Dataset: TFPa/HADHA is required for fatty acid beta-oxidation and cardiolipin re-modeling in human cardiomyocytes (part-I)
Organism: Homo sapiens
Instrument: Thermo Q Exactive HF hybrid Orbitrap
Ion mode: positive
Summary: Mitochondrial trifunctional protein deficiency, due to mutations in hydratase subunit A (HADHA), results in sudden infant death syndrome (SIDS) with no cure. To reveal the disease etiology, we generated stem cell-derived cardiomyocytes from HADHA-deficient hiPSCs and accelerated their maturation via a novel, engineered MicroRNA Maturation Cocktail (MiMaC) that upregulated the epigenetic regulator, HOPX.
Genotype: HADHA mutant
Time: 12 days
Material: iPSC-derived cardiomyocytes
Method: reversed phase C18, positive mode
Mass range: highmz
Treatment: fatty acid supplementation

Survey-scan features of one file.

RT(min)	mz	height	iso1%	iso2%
6.84	1213.0927	1.0e5	32	-
6.85	1263.1140	4.0e5	-	-
6.85	1642.3403	4.0e5	107	64
6.85	1556.2009	3.6e5	103	48
6.85	1453.1938	2.9e5	86	43
6.85	1592.2919	2.8e5	89	54
6.85	1321.8733	1.7e5	-	-
6.85	1636.2521	9.0e4	101	59
6.85	1622.1447	7.9e4	85	93
6.85	1629.2387	5.9e4	-	-
6.85	1616.3295	5.2e5	110	60
6.85	1210.1389	4.2e5	70	31
6.85	1426.2377	4.1e5	70	21
6.85	1578.1829	1.9e5	99	48
6.85	1632.1503	1.8e5	-	-
6.85	1614.2664	1.7e5	113	-
6.85	1604.1970	1.4e5	87	60
6.85	1236.1552	1.4e5	29	-
6.85	1600.1622	1.1e5	108	89
6.85	1377.8369	1.0e5	76	43
6.85	1597.6793	9.4e4	109	-
6.85	1447.1064	8.7e4	110	70
6.86	1400.2255	3.1e5	93	48
6.86	1590.3003	1.8e5	122	-
6.86	1611.1724	1.2e5	-	-
6.86	1376.1807	6.0e4	83	35
6.86	1648.1569	6.0e4	111	-
6.86	1398.1628	5.6e4	83	-
6.86	1595.1586	4.3e4	86	-
6.86	1620.3224	4.2e4	-	-
6.86	1582.2162	2.3e5	94	45
6.86	1628.2187	6.8e4	-	-
6.86	1988.4870	4.2e4	111	77
6.86	1586.6912	9.3e4	94	25
6.87	1608.1669	6.0e5	111	56
6.87	1630.1456	3.4e5	-	-
6.87	1427.1649	1.8e5	125	66
6.87	1626.1768	1.0e5	-	-
6.87	1608.6678	8.8e4	82	42
6.87	1597.1771	7.2e4	-	-
6.87	1619.1571	6.0e4	113	-
6.87	1620.6573	4.6e4	-	-
6.87	1625.1323	5.4e4	-	-
6.88	1620.1546	6.3e4	61	-
6.88	1607.7153	4.3e4	-	-
6.88	1631.1516	3.4e5	-	-
6.88	1607.1987	9.5e4	-	-
6.88	1612.1996	9.2e4	72	-
6.88	1221.1076	8.8e4	-	-
6.88	1688.1042	7.6e4	111	92
6.88	1629.2058	7.0e4	-	-
6.88	1650.1755	5.7e4	-	-
6.88	1584.2835	5.4e4	-	-
6.88	1634.1657	5.3e4	76	-
6.88	1673.1692	5.1e4	-	-
6.88	1605.2619	4.9e4	140	-
6.88	1618.7016	4.8e4	-	-
6.89	1672.1729	4.2e4	-	-
6.89	1651.1851	4.5e4	-	-
6.90	1262.1741	1.7e5	58	-
6.90	1452.2640	7.5e4	77	34
6.90	1222.1144	6.9e4	40	17
6.91	1289.1332	5.1e5	87	44
6.91	1293.8811	8.9e4	78	42
6.91	1315.8638	8.4e4	76	29
6.91	1313.1382	5.7e4	-	-
6.91	1246.1805	6.9e4	67	30
6.93	1314.2085	4.6e5	85	36
6.93	1288.1925	2.1e5	-	-
6.93	1264.1242	1.3e5	41	-
6.95	1289.1992	9.0e4	-	-
7.00	1213.7682	4.3e4	73	-
7.05	1216.7491	1.1e5	66	60
7.08	1221.3511	1.8e5	102	72
7.09	1220.3505	1.4e5	-	-
7.09	1317.0971	4.4e4	48	-
7.10	1316.0887	4.6e4	-	-
7.13	1582.1568	5.1e4	85	44
7.20	1266.5006	4.5e4	-	-
7.21	1671.3137	6.0e4	102	-
7.21	1667.3926	1.2e5	113	57
7.21	1595.2827	9.9e4	84	82
7.21	1678.4067	9.5e4	108	59
7.21	1648.3354	6.9e4	140	100
7.21	1468.2420	6.6e4	85	39
7.21	1635.3444	6.6e4	94	-
7.21	1693.2941	6.6e4	86	-
7.21	1617.2663	6.5e4	110	-
7.21	1635.8321	6.1e4	101	-
7.21	1258.0407	6.0e4	212	-
7.21	1573.2995	5.3e4	101	103
7.21	1376.4657	4.8e4	-	-
7.21	1337.4871	4.8e4	103	-
7.21	1287.0191	4.7e4	-	-
7.22	1303.4933	2.3e5	104	-
7.22	1287.5215	1.5e5	123	-
7.22	1681.3635	1.2e5	147	-
7.22	1621.2984	1.2e5	90	72
7.22	1811.4311	8.9e4	115	67
7.22	1331.9705	7.6e4	-	-
7.22	1318.5041	7.2e4	27	-
7.22	1240.9872	6.7e4	98	-
7.22	1334.9788	6.6e4	50	52
7.22	1648.8424	6.1e4	159	-
7.22	1270.4666	5.8e4	-	-
7.22	1227.4757	4.6e4	118	-
7.22	1741.3287	4.3e4	72	-
7.22	1245.0323	5.9e5	164	-
7.22	1274.0118	3.6e5	148	-
7.22	1652.8823	1.7e5	83	22
7.22	1710.3401	1.6e5	120	100
7.22	1334.4746	1.1e5	44	19
7.22	1318.0040	1.0e5	37	-
7.22	1644.2858	9.1e4	75	70
7.22	1271.5062	8.6e4	89	-
7.22	1362.4508	7.8e4	-	-
7.22	1600.3210	7.0e4	60	-
7.22	1306.5062	6.6e4	-	-
7.22	1279.0285	6.3e4	137	-
7.22	1659.3818	4.8e4	150	70
7.22	1363.9539	4.6e4	55	-
7.22	1273.5095	4.4e4	-	-
7.22	1624.8395	4.3e4	139	-
7.22	1782.2726	4.2e4	75	-
7.23	1304.9960	2.1e5	-	-
7.23	1619.2759	7.3e4	74	-
7.23	1637.3450	6.5e4	59	-
7.23	1308.0070	4.8e4	137	-
7.23	1637.8452	4.7e4	-	-
7.23	1626.3447	4.4e4	46	-
7.23	1317.5029	1.5e5	-	-
7.23	1332.9716	1.4e5	110	-
7.23	1681.8621	9.0e4	125	41
7.23	1768.3025	4.6e4	86	95
7.23	1303.9931	2.7e5	-	-
7.23	1333.9739	1.1e5	-	-
7.23	1306.0034	1.0e5	-	-
7.23	1599.3157	8.5e4	-	-
7.23	1270.9715	4.8e4	-	-
7.23	1240.4853	4.8e4	-	-
7.24	1510.2554	3.8e5	106	52
7.24	1305.4996	1.8e5	-	-
7.24	1302.9921	1.6e5	-	-
7.24	1332.4714	1.1e5	-	-
7.24	1362.9532	6.9e4	89	-
7.24	1361.4518	6.2e4	115	-
7.24	1466.2281	5.5e4	93	-
7.24	1710.8432	5.3e4	122	76
7.24	1770.3095	4.8e4	76	-
7.24	1273.0155	4.2e4	-	-
7.24	1375.4618	5.1e4	112	-
7.24	1643.2820	7.0e4	-	-
7.24	1269.9654	5.3e4	-	-
7.24	1300.9744	4.3e4	123	-
7.26	1484.2402	3.4e5	98	49
7.26	1342.1181	8.5e4	86	-
7.28	1316.1028	9.9e4	97	39
7.36	1201.0779	1.3e5	-	-
7.37	1389.9442	9.7e4	-	-
7.37	1325.9611	4.4e4	104	99
7.37	1274.0247	6.4e5	77	65
7.37	1331.9842	2.6e5	85	89
7.37	1284.0526	1.9e5	82	37
7.37	1391.9431	1.3e5	76	57
7.37	1342.0147	1.3e5	71	63
7.37	1359.0018	1.1e5	-	-
7.37	1202.0776	7.3e4	-	-
7.37	1451.1429	6.2e4	75	43
7.37	1268.0047	5.8e4	74	70
7.37	1233.0446	4.6e4	45	-
7.37	1399.9678	4.6e4	89	-
7.37	1353.0500	4.3e4	41	-
7.38	1390.9470	8.6e4	-	-
7.38	1336.9967	6.3e4	56	24
7.38	1211.1148	6.2e4	73	-
7.38	1352.0479	5.6e4	-	-
7.39	1301.0364	8.7e4	90	-
7.39	1360.0016	8.2e4	72	-
7.39	1232.0354	5.3e4	-	-
7.40	1357.9990	5.9e4	-	-
7.40	1416.9582	4.4e4	106	-
7.41	1226.0862	4.7e4	-	-
7.42	1300.0302	6.0e4	-	-
7.42	1367.9152	4.2e4	-	-
7.43	1268.0942	6.4e5	90	40
7.43	1294.1049	5.0e4	119	61
7.47	1267.1494	4.3e5	-	-
7.47	1251.1493	4.8e4	-	-
7.48	1268.1532	3.9e5	52	15
7.49	1296.2466	4.3e5	-	-
7.49	1482.3031	3.4e5	-	-
7.49	1298.2580	1.8e5	35	6
7.49	1484.3104	1.7e5	38	-
7.49	1252.1525	5.5e4	42	-
7.49	1277.1699	4.7e4	93	49
7.50	1297.2541	3.5e5	-	-
7.50	1376.1909	6.4e4	89	72
7.50	1483.3064	3.1e5	-	-
7.50	1270.2354	2.3e5	90	41
7.50	1241.1354	1.4e5	75	-
7.50	1456.2878	1.0e5	93	48
7.52	1294.3593	1.7e5	-	-
7.52	1302.2435	1.3e5	97	44
7.52	1243.1459	4.7e4	32	-
7.53	1276.2272	2.4e5	83	40
7.53	1295.3649	2.0e5	105	84
7.53	1269.2156	7.8e4	-	-
7.54	1250.2114	1.1e5	82	34
7.61	1318.2384	4.7e4	86	-
7.96	1368.3857	1.5e5	121	-
7.97	1232.1242	1.3e5	-	-
7.97	1474.0231	5.3e4	104	56
7.97	1230.1180	3.2e5	92	-
7.97	1448.0032	2.0e5	78	-
7.97	1415.0600	1.4e5	77	58
7.97	1451.0040	7.7e4	76	-
7.97	1505.9605	6.1e4	64	67
7.97	1456.0342	5.6e4	-	-
7.97	1458.0365	5.4e4	58	-
7.98	1389.0485	3.6e5	-	-
7.98	1446.0027	1.4e5	91	-
7.98	1400.0779	1.2e5	-	-
7.98	1436.0414	4.5e4	-	-
7.98	1439.9854	4.7e4	-	-
7.99	1392.0547	2.6e5	-	-
7.99	1272.2699	1.6e5	72	-
7.99	1401.0801	7.0e4	-	-
7.99	1358.1077	1.6e5	-	-
7.99	1363.0192	7.2e4	73	21
7.99	1371.0478	4.9e4	-	-
7.99	1421.9791	4.7e4	-	-
7.99	1453.0095	4.3e4	-	-
8.00	1403.0891	5.7e4	-	-
8.00	1272.3576	9.5e4	-	-
8.00	1304.0603	8.5e4	-	-
8.00	1372.0515	5.4e4	-	-
8.01	1257.1583	2.0e5	44	-
8.01	1383.0286	1.0e5	-	-
8.01	1385.0243	9.5e4	53	-
8.01	1356.0806	6.2e4	-	-
8.01	1273.9069	5.3e4	-	-
8.01	1339.0346	5.8e4	-	-
8.01	1329.0711	4.4e4	-	-
8.02	1361.0180	7.0e4	-	-
8.02	1305.0639	6.4e4	37	-
8.02	1303.0561	7.8e4	-	-
8.02	1473.0185	7.7e4	-	-
8.02	1359.1096	7.2e4	-	-
8.02	1271.8528	6.3e4	-	-
8.02	1457.0353	5.7e4	-	-
8.02	1351.0872	5.6e4	-	-
8.02	1420.9756	4.9e4	-	-
8.02	1368.0506	4.6e4	-	-
8.02	1340.1154	6.0e5	90	39
8.02	1390.0455	4.2e5	70	-
8.02	1388.0447	4.2e5	-	-
8.02	1273.3080	3.0e5	45	-
8.02	1272.9901	2.4e5	47	-
8.02	1324.0683	2.3e5	80	63
8.02	1256.1545	2.2e5	-	-
8.02	1398.0751	1.9e5	85	-
8.02	1298.1409	1.9e5	-	-
8.02	1357.1019	1.8e5	-	-
8.02	1393.0639	1.7e5	60	31
8.02	1288.1002	1.6e5	106	70
8.02	1382.0254	1.4e5	-	-
8.02	1384.0249	1.4e5	-	-
8.02	1235.3631	1.4e5	79	73
8.02	1272.9038	1.2e5	-	-
8.02	1300.1498	1.1e5	-	-
8.02	1362.0191	9.7e4	-	-
8.02	1234.3600	8.7e4	-	-
8.02	1273.3581	8.7e4	-	-
8.02	1402.0868	8.1e4	-	-
8.02	1294.1044	7.9e4	-	-
8.02	1346.0507	6.4e4	60	61
8.02	1439.9868	5.9e4	66	-
8.02	1419.0685	4.3e4	-	-
8.03	1408.1033	1.6e5	70	-
8.03	1718.4673	5.1e4	103	-
8.03	1310.0876	4.2e4	-	-
8.03	1450.0018	1.2e5	-	-
8.03	1295.1077	6.1e4	-	-
8.03	1441.9847	5.6e4	-	-
8.04	1410.1098	4.9e4	-	-
8.04	1460.0399	4.4e4	-	-
8.05	1414.0549	6.3e4	-	-
8.06	1299.1452	1.7e5	-	-
8.06	1324.1575	8.9e4	80	44
8.06	1505.9603	6.0e4	-	-
8.06	1507.9614	4.4e4	40	-
8.07	1323.2135	1.1e5	76	-
8.07	1281.2014	6.6e4	90	38
8.12	1348.2840	7.6e4	-	-
8.13	1300.2098	1.1e5	-	-
8.13	1349.2926	6.7e4	-	-
8.13	1280.2588	5.5e4	72	25
8.13	1337.2105	5.6e4	-	-
8.14	1299.2073	3.9e5	-	-
8.14	1338.2138	5.7e4	50	19
8.17	1306.2750	8.2e4	86	42
8.33	1442.4078	5.7e4	140	-
8.62	1328.1962	1.5e5	89	40
8.67	1520.4256	4.6e4	-	-
8.67	1516.4273	4.6e4	-	-
8.68	1517.4278	6.7e4	114	100
8.70	1438.9790	4.4e4	-	-
8.76	1444.9346	5.4e4	-	-
8.77	1441.9142	2.0e5	90	59
8.77	1463.8990	1.9e5	80	-
8.77	1521.8549	6.8e4	89	72
8.79	1655.8393	6.2e4	97	102
8.79	1464.9935	1.6e5	-	-
8.79	1565.9504	5.0e4	98	46
8.79	1601.8779	4.2e4	143	-
8.80	1597.8876	1.3e5	105	87
8.80	1544.3996	1.2e5	93	-
8.80	1465.9050	1.2e5	81	-
8.80	1572.8801	7.2e4	-	-
8.80	1573.3749	6.4e4	146	-
8.80	1715.8047	4.6e4	72	59
8.80	1506.8743	4.6e4	69	-
8.80	1674.8229	4.4e4	-	-
8.81	1518.9434	6.2e5	43	16
8.81	1419.9317	5.3e5	90	47
8.81	1539.9270	4.0e5	100	51
8.81	1547.8671	3.6e5	103	86
8.81	1494.0153	3.5e5	-	-
8.81	1479.9234	3.5e5	-	-
8.81	1504.4267	3.4e5	-	-
8.81	1480.4270	3.0e5	-	-
8.81	1514.9172	1.9e5	140	-
8.81	1519.3817	1.6e5	100	-
8.81	1483.8893	1.4e5	97	-
8.81	1605.8226	1.4e5	93	105
8.81	1523.9817	1.3e5	33	-
8.81	1557.9054	1.2e5	-	-
8.81	1544.8769	1.1e5	47	39
8.81	1487.4042	9.9e4	57	-
8.81	1466.4141	9.6e4	97	-
8.81	1529.9388	9.3e4	-	-
8.81	1578.8516	8.5e4	54	-
8.81	1528.9167	7.6e4	-	-
8.81	1690.7984	6.4e4	85	66
8.81	1630.8345	6.2e4	135	-
8.81	1624.9143	6.0e4	-	-
8.81	1664.7853	5.7e4	131	-
8.81	1570.8724	5.5e4	109	-
8.81	1620.8493	5.4e4	-	-
8.81	1439.9800	5.3e4	-	-
8.81	1592.8602	5.2e4	71	-
8.81	1541.4043	5.2e4	-	-
8.81	1603.3513	5.2e4	106	-
8.81	1577.3483	5.2e4	-	-
8.81	1383.3971	5.1e4	100	88
8.81	1509.3977	4.5e4	-	-
8.81	1645.8168	4.5e4	55	57
8.81	1580.3552	4.3e4	-	-
8.82	1490.4119	3.5e5	281	-
8.82	1548.3716	9.9e4	122	77
8.82	1555.8833	4.5e4	-	-
8.82	1519.8759	9.5e4	165	-
8.83	1491.9153	5.2e5	73	-
8.83	1468.4284	3.6e5	56	-
8.83	1462.9182	1.5e5	-	-
8.83	1558.9095	1.4e5	41	-
8.83	1551.8760	1.2e5	55	-
8.83	1485.8987	9.5e4	103	-
8.83	1477.8997	8.8e4	111	-
8.83	1476.4114	8.3e4	96	-
8.83	1521.3967	7.7e4	-	-
8.83	1512.4093	7.0e4	-	-
8.83	1428.9751	6.6e4	-	-
8.83	1619.8563	5.8e4	-	-
8.83	1578.3467	5.7e4	-	-
8.83	1465.4208	5.5e4	-	-
8.83	1524.4000	5.1e4	-	-
8.83	1625.8906	5.1e4	-	-
8.83	1663.7826	4.9e4	-	-
8.83	1503.0107	4.8e4	-	-
8.83	1572.3681	4.6e4	-	-
8.83	1621.3393	4.6e4	-	-
8.83	1682.8489	4.4e4	-	-
8.83	1632.8417	1.0e5	99	60
8.83	1529.4385	1.0e5	34	-
8.83	1561.3719	7.4e4	-	-
8.83	1575.3811	7.3e4	267	-
8.83	1591.3521	6.5e4	108	-
8.83	1557.3955	5.4e4	116	-
8.83	1568.8675	5.4e4	-	-
8.83	1457.4335	5.0e4	69	-
8.83	1634.3377	4.4e4	142	-
8.83	1614.8568	4.3e4	-	-
8.84	1517.9350	6.3e5	-	-
8.84	1532.3976	1.2e5	124	-
8.84	1545.8949	9.3e4	110	-
8.84	1527.9227	7.7e4	125	-
8.84	1563.3835	7.5e4	-	-
8.84	1534.9081	7.5e4	40	-
8.84	1589.8531	6.1e4	-	-
